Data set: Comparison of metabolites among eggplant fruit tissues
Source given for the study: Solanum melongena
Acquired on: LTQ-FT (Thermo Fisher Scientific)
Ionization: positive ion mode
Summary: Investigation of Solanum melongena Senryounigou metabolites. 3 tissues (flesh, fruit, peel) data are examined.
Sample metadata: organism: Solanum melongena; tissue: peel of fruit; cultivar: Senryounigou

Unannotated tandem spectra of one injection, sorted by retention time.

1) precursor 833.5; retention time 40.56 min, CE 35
strong (>30%): 573.5
medium (5-30%): 317.4 554.0 654.4 809.9
weak (<5%): 313.3 574.3 579.1 693.8 714.4 752.4 776.5 811.1 814.3 815.2 816.6

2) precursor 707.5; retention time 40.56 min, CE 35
strong (>30%): 595.5
medium (5-30%): 596.6
weak (<5%): 317.4 577.6

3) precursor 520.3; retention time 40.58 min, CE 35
strong (>30%): 184.1 502.4
medium (5-30%): 185.1 503.4

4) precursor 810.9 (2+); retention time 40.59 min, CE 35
strong (>30%): 680.1 736.6
medium (5-30%): 665.9 666.7 681.1 722.6 723.4 737.6 787.9 788.7 793.3 1065.5 1164.6 1165.6 1221.7 1222.6
weak (<5%): 727.7 794.3

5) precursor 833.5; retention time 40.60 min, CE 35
strong (>30%): 573.5
medium (5-30%): 317.1 578.5 802.7 810.6
weak (<5%): 313.2 335.3 574.6 577.6 628.0 779.7 786.6 797.2 808.5 809.8 815.7

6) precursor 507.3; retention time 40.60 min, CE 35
strong (>30%): 335.4
medium (5-30%): 170.1 243.4 337.4 415.3 471.4 488.8 489.5
weak (<5%): 261.3 317.3 336.4

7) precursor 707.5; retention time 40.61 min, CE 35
strong (>30%): 595.5
medium (5-30%): 596.5
weak (<5%): 317.2 521.7 577.5 689.2

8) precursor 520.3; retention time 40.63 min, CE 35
strong (>30%): 184.2 502.4
medium (5-30%): 503.4
weak (<5%): 185.2

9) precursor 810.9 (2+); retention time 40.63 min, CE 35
strong (>30%): 680.1 736.6
medium (5-30%): 666.1 681.2 722.6 727.7 737.6 788.1 793.2 794.0 1065.5 1164.6 1165.5 1221.7 1222.6
weak (<5%): 667.0 1066.5 1166.7

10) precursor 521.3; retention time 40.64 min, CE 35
strong (>30%): 184.1 502.4
medium (5-30%): 185.1 503.3

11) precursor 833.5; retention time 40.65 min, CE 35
strong (>30%): 573.5
medium (5-30%): 317.4 496.4 574.6
weak (<5%): 313.3 676.5 752.9 796.8 809.5

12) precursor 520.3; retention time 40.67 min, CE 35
strong (>30%): 184.1 502.4
medium (5-30%): 503.5
weak (<5%): 185.1

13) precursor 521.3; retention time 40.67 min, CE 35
strong (>30%): 184.1 502.4
medium (5-30%): 185.2 503.4

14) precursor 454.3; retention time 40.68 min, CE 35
strong (>30%): 313.4 436.2
medium (5-30%): 314.5 393.2 437.3

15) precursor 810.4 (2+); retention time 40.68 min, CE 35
strong (>30%): 680.1 736.6
medium (5-30%): 665.9 666.6 681.1 722.6 737.6 787.9 788.6 793.3 794.1 1065.4 1066.5 1164.6 1165.6 1221.7 1222.7
weak (<5%): 727.8

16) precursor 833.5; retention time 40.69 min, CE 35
strong (>30%): 573.5
medium (5-30%): 317.4 496.3 497.4 553.8
weak (<5%): 261.4 308.0 313.4 373.4 419.5 503.5 554.4 577.4 591.8 745.3 814.5 815.6 817.5

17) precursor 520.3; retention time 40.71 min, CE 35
strong (>30%): 184.1 502.5
medium (5-30%): 503.5
weak (<5%): 185.1

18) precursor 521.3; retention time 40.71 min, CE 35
strong (>30%): 184.1 502.4
medium (5-30%): 185.1 503.4

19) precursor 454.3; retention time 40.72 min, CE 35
strong (>30%): 313.4 436.2
medium (5-30%): 314.5 393.2 437.3
weak (<5%): 282.5

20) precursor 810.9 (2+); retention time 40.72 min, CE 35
strong (>30%): 680.1 736.7
medium (5-30%): 666.1 681.0 722.4 723.1 727.7 737.6 787.9 788.6 793.2 1164.6 1165.6 1221.6 1222.5
weak (<5%): 994.5 1065.6 1066.6

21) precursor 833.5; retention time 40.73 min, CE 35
strong (>30%): 496.4 573.4
medium (5-30%): 313.3 317.4 497.4
weak (<5%): 419.5 454.4 498.3 548.7 553.6 696.2 744.4 752.7 796.6 809.5

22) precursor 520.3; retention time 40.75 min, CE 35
strong (>30%): 184.1 502.4
medium (5-30%): 503.5
weak (<5%): 185.2

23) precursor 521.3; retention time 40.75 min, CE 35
strong (>30%): 184.1 502.4
medium (5-30%): 185.1 503.4
weak (<5%): 504.3

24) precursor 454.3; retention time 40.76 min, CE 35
strong (>30%): 313.4 436.2
medium (5-30%): 314.4 437.3
weak (<5%): 282.4 393.2

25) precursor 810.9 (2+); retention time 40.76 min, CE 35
strong (>30%): 680.1 736.6
medium (5-30%): 666.1 681.0 722.7 728.1 737.6 788.1 793.6 1065.5 1164.6 1165.6 1221.6
weak (<5%): 789.1 994.5 1066.6 1166.6 1222.6

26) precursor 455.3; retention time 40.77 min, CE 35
strong (>30%): 313.3 436.2
medium (5-30%): 314.3 437.2
weak (<5%): 393.2 438.3

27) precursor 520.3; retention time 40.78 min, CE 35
strong (>30%): 184.0 502.5
medium (5-30%): 185.1 503.5

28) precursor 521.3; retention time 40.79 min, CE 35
strong (>30%): 184.1 502.4
medium (5-30%): 185.1 503.4
weak (<5%): 504.4

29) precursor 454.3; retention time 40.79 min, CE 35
strong (>30%): 313.4 436.2
medium (5-30%): 314.4 437.2
weak (<5%): 393.2

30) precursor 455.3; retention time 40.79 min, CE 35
strong (>30%): 313.4 436.2
medium (5-30%): 314.5 393.1 437.2

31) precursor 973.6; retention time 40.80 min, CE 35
strong (>30%): 520.3
medium (5-30%): 502.5

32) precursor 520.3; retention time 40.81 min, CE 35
strong (>30%): 184.1 502.4
medium (5-30%): 503.5
weak (<5%): 185.1

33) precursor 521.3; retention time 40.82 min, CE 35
strong (>30%): 184.1 502.4
medium (5-30%): 503.4
weak (<5%): 185.1 504.5

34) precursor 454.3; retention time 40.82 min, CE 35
strong (>30%): 313.4 436.2
medium (5-30%): 314.4 393.2 437.3

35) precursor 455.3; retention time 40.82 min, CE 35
strong (>30%): 313.4 436.2
medium (5-30%): 314.5 437.2
weak (<5%): 393.3

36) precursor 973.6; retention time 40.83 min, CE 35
strong (>30%): 520.3
medium (5-30%): 502.5
weak (<5%): 454.1

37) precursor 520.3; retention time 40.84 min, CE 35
strong (>30%): 184.1 502.4
medium (5-30%): 503.4
weak (<5%): 185.2

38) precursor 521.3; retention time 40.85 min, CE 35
strong (>30%): 184.1 502.4
medium (5-30%): 185.1 503.4
weak (<5%): 504.3

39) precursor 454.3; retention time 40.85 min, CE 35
strong (>30%): 313.3 436.2
medium (5-30%): 314.4 437.2
weak (<5%): 393.2

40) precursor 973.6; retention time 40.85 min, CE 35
strong (>30%): 520.3
medium (5-30%): 502.5

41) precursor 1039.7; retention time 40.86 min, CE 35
strong (>30%): 502.4 520.3
medium (5-30%): 503.5 521.4 703.4 810.9 811.7
weak (<5%): 534.3 535.4 812.5

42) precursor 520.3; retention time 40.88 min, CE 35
strong (>30%): 184.1 502.4
medium (5-30%): 503.4
weak (<5%): 185.2

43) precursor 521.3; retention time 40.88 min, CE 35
strong (>30%): 184.1 502.4
medium (5-30%): 185.1 503.4

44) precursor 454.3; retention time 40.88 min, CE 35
strong (>30%): 313.4 436.2
medium (5-30%): 314.4 393.2 437.3

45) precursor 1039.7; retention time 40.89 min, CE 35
strong (>30%): 502.4 520.2
medium (5-30%): 503.4 521.4 703.3 811.1
weak (<5%): 534.4 704.4 812.1 980.3

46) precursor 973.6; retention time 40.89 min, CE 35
strong (>30%): 520.3
medium (5-30%): 502.4

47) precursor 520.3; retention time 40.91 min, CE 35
strong (>30%): 184.1 502.4
medium (5-30%): 185.1 503.5

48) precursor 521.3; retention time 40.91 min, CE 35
strong (>30%): 184.1 502.4
medium (5-30%): 185.1 503.4
weak (<5%): 504.5

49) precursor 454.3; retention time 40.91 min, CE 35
strong (>30%): 313.4 436.2
medium (5-30%): 314.4 393.3 437.3

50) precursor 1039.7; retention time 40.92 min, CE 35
strong (>30%): 502.4 520.3
medium (5-30%): 503.4 521.3 534.4 703.5 811.3
weak (<5%): 810.4

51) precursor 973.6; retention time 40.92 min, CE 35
strong (>30%): 520.2
medium (5-30%): 502.4

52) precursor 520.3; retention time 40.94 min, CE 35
strong (>30%): 184.1 502.4
medium (5-30%): 503.5
weak (<5%): 185.1

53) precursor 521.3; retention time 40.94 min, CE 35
strong (>30%): 184.1 502.4
medium (5-30%): 185.1 503.4
weak (<5%): 504.4

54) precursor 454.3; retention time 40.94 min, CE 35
strong (>30%): 313.4 436.2
medium (5-30%): 314.5 437.2
weak (<5%): 393.1

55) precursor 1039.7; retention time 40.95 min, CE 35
strong (>30%): 502.4 520.4
medium (5-30%): 503.6 521.4 703.4 811.3
weak (<5%): 534.5 810.4

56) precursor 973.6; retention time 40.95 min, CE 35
strong (>30%): 520.3
medium (5-30%): 502.4

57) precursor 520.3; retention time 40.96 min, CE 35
strong (>30%): 184.1 502.4
medium (5-30%): 503.5
weak (<5%): 185.2

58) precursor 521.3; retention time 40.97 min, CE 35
strong (>30%): 184.1 502.4
medium (5-30%): 185.2 503.5

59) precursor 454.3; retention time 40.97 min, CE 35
strong (>30%): 313.3 436.2
medium (5-30%): 314.4 437.3
weak (<5%): 393.2

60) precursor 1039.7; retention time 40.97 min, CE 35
strong (>30%): 502.4 520.3
medium (5-30%): 503.4 521.3 703.3 811.2
weak (<5%): 534.2 704.2

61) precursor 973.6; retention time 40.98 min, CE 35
strong (>30%): 520.3
medium (5-30%): 502.4

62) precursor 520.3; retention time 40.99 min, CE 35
strong (>30%): 184.1 502.4
medium (5-30%): 185.1 503.4

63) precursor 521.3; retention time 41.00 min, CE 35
strong (>30%): 184.1 502.4
medium (5-30%): 503.4
weak (<5%): 185.2

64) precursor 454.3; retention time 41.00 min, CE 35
strong (>30%): 313.3 436.2
medium (5-30%): 314.5 393.2 437.2

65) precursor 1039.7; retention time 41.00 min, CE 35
strong (>30%): 502.4 520.3
medium (5-30%): 503.4 521.4 534.5 703.3 811.0 811.7
weak (<5%): 535.6

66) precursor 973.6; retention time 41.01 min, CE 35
strong (>30%): 520.3
medium (5-30%): 502.5

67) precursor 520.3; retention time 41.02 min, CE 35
strong (>30%): 184.1 502.4
medium (5-30%): 503.5
weak (<5%): 185.1

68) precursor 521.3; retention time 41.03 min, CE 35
strong (>30%): 184.1 502.4
medium (5-30%): 503.5
weak (<5%): 185.1

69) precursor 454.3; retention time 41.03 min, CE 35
strong (>30%): 313.4 436.2
medium (5-30%): 314.4 437.3
weak (<5%): 282.5 393.3

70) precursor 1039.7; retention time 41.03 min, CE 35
strong (>30%): 502.5 520.3
medium (5-30%): 503.5 521.4 534.4 703.4 811.2
weak (<5%): 810.4

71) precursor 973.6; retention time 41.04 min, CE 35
strong (>30%): 520.2
medium (5-30%): 502.4

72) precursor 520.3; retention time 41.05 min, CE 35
strong (>30%): 184.1 502.4
medium (5-30%): 503.5
weak (<5%): 185.1

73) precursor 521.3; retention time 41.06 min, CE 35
strong (>30%): 184.2 502.4
medium (5-30%): 503.4
weak (<5%): 185.2 504.5

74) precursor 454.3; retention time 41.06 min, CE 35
strong (>30%): 313.4 436.2
medium (5-30%): 314.4 393.1 437.3
